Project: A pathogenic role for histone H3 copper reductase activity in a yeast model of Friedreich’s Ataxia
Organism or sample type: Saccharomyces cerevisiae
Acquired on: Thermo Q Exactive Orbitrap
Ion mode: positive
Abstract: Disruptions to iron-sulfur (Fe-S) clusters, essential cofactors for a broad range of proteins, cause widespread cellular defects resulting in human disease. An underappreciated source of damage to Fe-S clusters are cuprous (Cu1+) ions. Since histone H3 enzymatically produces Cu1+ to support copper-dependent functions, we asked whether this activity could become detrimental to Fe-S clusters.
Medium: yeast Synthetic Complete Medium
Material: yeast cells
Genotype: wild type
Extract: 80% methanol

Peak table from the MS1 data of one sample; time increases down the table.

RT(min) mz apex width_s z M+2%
11.14 212.129 2.0e5 124 - -
11.14 306.082 1.9e5 13 - -
11.14 356.075 1.4e5 13 - -
11.14 170.096 1.0e5 159 - -
11.14 308.076 6.5e4 31 - -
11.14 144.102 6.2e4 144 - -
11.14 313.175 5.5e4 133 - -
11.14 358.030 4.5e4 22 - -
11.14 246.133 4.2e4 100 - -
11.14 143.118 3.4e4 13 - -
11.14 76.021 3.4e4 25 - -
11.14 308.067 3.0e4 28 - -
11.14 738.172 3.0e4 13 - -
11.14 213.123 2.1e4 31 - -
11.14 217.107 1.7e4 31 - -
11.19 606.084 1.2e6 16 1 4
11.19 372.216 4.7e5 16 1 -
11.19 483.991 3.6e5 16 1 -
11.19 156.070 6.4e4 22 - -
11.19 628.066 6.1e4 12 - -
11.19 360.069 5.7e4 16 - -
11.19 322.992 5.7e4 22 - -
11.19 270.156 3.4e4 16 - -
11.19 522.987 3.2e4 12 - -
11.19 137.071 2.9e4 25 - -
11.19 236.073 2.7e4 34 - -
11.19 311.692 2.6e4 28 - -
11.19 187.108 1.9e4 44 - -
11.24 224.076 5.1e5 16 - -
11.24 229.032 2.9e5 12 - -
11.24 189.039 1.2e5 16 - -
11.24 505.959 4.5e4 16 - -
11.24 206.066 3.1e4 31 - -
11.29 130.602 3.7e5 19 - -
11.29 212.062 1.6e5 19 - -
11.29 260.196 1.6e5 19 - -
11.29 212.109 8.4e4 34 - -
11.29 382.200 7.6e4 41 - -
11.29 202.634 6.6e4 28 - -
11.29 131.104 6.1e4 13 - -
11.29 212.078 6.0e4 112 - -
11.29 405.155 5.9e4 13 - -
11.29 362.985 3.3e4 19 - -
11.29 177.069 2.6e4 50 - -
11.29 346.046 2.6e4 19 - -
11.35 234.077 5.3e5 38 1 -
11.35 519.178 3.7e5 44 1 12
11.35 199.131 2.0e5 19 2 -
11.35 276.195 1.1e5 124 - -
11.35 212.015 9.5e4 16 - -
11.35 303.752 8.4e4 28 2 -
11.35 256.165 7.7e4 130 - -
11.35 195.088 5.1e4 106 - -
11.35 156.026 5.0e4 31 - -
11.35 331.153 4.7e4 32 - -
11.35 138.058 4.7e4 44 - -
11.35 615.175 4.7e4 22 - -
11.35 380.073 4.6e4 13 - -
11.35 356.057 4.4e4 16 - -
11.35 228.145 4.0e4 16 - -
11.35 236.998 3.3e4 25 - -
11.35 329.004 2.8e4 25 - -
11.35 229.154 2.5e4 25 - -
11.35 299.013 2.4e4 25 - -
11.35 327.158 2.2e4 22 - -
11.35 218.984 2.1e4 13 - -
11.35 150.112 1.8e4 22 - -
11.40 330.072 3.7e5 28 1 -
11.40 464.081 2.4e5 13 - -
11.40 359.148 1.1e5 38 - -
11.40 358.164 4.7e4 28 - -
11.40 402.351 4.2e4 38 - -
11.40 142.948 3.6e4 16 - -
11.40 178.059 3.4e4 19 - -
11.40 196.080 3.2e4 53 - -
11.40 187.119 2.5e4 41 - -
11.40 82.052 2.0e4 31 - -
11.40 198.123 2.0e4 31 - -
11.45 315.158 3.4e5 32 1 -
11.45 203.006 3.9e4 22 - -
11.45 559.157 3.2e4 16 - -
11.45 370.233 2.4e4 25 - -
11.51 340.062 3.7e5 16 - -
11.51 157.074 1.3e5 47 - -
11.51 163.108 1.1e5 19 - -
11.51 250.051 7.8e4 38 - -
11.51 343.153 3.8e4 22 - -
11.51 156.085 2.8e4 41 - -
11.51 245.148 2.4e4 19 - -
11.56 306.075 1.2e6 16 1 -
11.56 424.101 1.1e6 13 - -
11.56 247.140 4.5e5 18 1 -
11.56 142.097 2.7e5 50 - -
11.56 174.076 2.1e5 16 - -
11.56 367.164 1.9e5 19 - -
11.56 423.182 1.6e5 31 - -
11.56 328.057 1.1e5 13 - -
11.56 250.038 4.5e4 16 - -
11.56 841.700 4.4e4 19 - -
11.56 399.144 3.5e4 19 - -
11.56 256.274 3.2e4 44 - -
11.56 170.117 2.9e4 72 - -
11.56 113.091 2.5e4 44 - -
11.56 199.212 2.3e4 44 - -
11.61 355.154 6.8e5 18 1 -
11.61 372.035 5.2e5 18 - -
11.61 466.112 4.1e5 12 - -
11.61 256.095 3.4e5 15 - -
11.61 279.161 2.3e5 18 2 -
11.61 452.180 2.1e5 12 - -
11.61 213.094 1.9e5 45 - -
11.61 133.049 1.2e5 16 - -
11.61 124.052 8.4e4 15 - -
11.61 466.185 7.5e4 9 - -
11.61 374.030 7.2e4 13 - -
11.61 841.952 6.9e4 13 - -
11.66 255.055 2.3e5 12 - -
11.66 173.116 1.5e5 9 - -
11.71 130.080 6.3e5 18 - -
11.71 246.181 3.5e5 15 - -
11.71 275.207 2.8e5 27 - -
11.75 147.060 5.5e5 27 - -
11.75 147.255 5.4e5 15 - -
11.75 315.187 2.3e5 27 - -
11.75 84.078 2.3e5 18 - -
11.75 150.058 2.1e5 45 - -
11.81 130.081 1.3e6 18 - -
11.81 130.102 1.1e6 9 - -
11.81 130.125 1.1e6 15 - -
11.81 112.076 8.1e5 21 - -
11.81 132.091 6.8e5 21 - -
11.81 130.068 6.7e5 18 - -
11.81 148.135 6.1e5 24 - -
11.81 130.079 2.9e5 21 - -
11.81 585.430 2.5e5 15 - -
11.81 461.293 2.2e5 24 - -
11.86 130.047 1.0e6 12 - -
11.86 101.108 8.4e5 18 - -
11.86 130.069 7.0e5 21 - -
11.86 74.024 5.6e5 18 - -
11.86 130.066 4.9e5 12 - -
11.86 130.076 2.9e5 18 - -
11.86 111.092 2.9e5 21 - -
11.86 102.092 2.2e5 30 - -
11.86 337.208 2.2e5 15 - -
11.86 293.351 1.9e5 24 - -
11.86 91.308 8.9e4 24 - -
11.90 147.097 1.5e6 24 - -
11.90 130.103 9.0e5 21 - -
11.90 130.071 4.1e5 27 - -
11.90 129.066 3.8e5 72 - -
11.90 332.657 2.8e5 24 - -
11.90 130.075 2.7e5 12 - -
11.90 159.113 2.6e5 27 - -
11.90 477.270 1.6e5 24 - -
11.90 497.479 1.1e5 39 - -
11.95 147.139 1.3e6 12 - -
11.95 147.126 8.1e5 12 - -
11.95 454.196 5.6e5 30 1 -
11.95 315.200 3.2e5 27 - -
11.95 273.653 1.8e5 12 - -
11.95 310.086 1.3e5 12 - -
11.95 80.050 1.1e5 21 - -
12.00 157.080 3.2e5 15 - -
12.00 100.076 6.6e4 12 - -
12.05 128.071 8.6e5 44 - -
12.05 130.050 3.9e5 44 - -
12.05 99.092 3.8e5 24 - -
12.05 251.069 1.9e5 15 - -
12.10 194.084 3.0e5 12 - -
12.10 198.711 2.3e5 12 - -
12.10 95.061 6.8e4 18 - -
12.15 175.183 1.3e6 23 - -
12.15 362.250 4.4e5 12 - -
12.15 147.137 2.3e5 18 - -
12.25 349.155 2.0e5 17 - -
12.25 131.129 2.0e5 20 - -
12.30 87.079 5.7e5 23 - -
12.30 872.065 5.2e5 20 - -
12.30 958.622 4.9e5 20 2 -
12.30 784.510 4.8e5 12 2 -
12.30 77.494 3.5e5 11 - -
12.30 87.307 1.6e5 14 - -
12.30 91.308 1.4e5 14 - -
12.35 174.934 1.3e6 11 - -
12.35 157.109 5.5e5 26 - -
12.35 74.024 5.1e5 20 - -
12.35 73.063 4.9e5 17 - -
12.35 220.106 3.0e5 20 - -
12.35 346.324 1.3e5 23 - -
12.35 560.318 1.3e5 38 - -
12.39 197.101 6.5e5 54 - -
12.39 114.103 2.8e5 29 - -
12.39 349.301 2.7e5 20 - -
12.39 72.081 2.3e5 17 - -
12.39 238.115 1.5e5 23 - -
12.44 145.108 2.4e5 21 - -
12.44 148.119 8.8e4 23 - -
12.49 127.098 1.1e6 15 1 -
12.49 129.114 2.7e5 21 - -
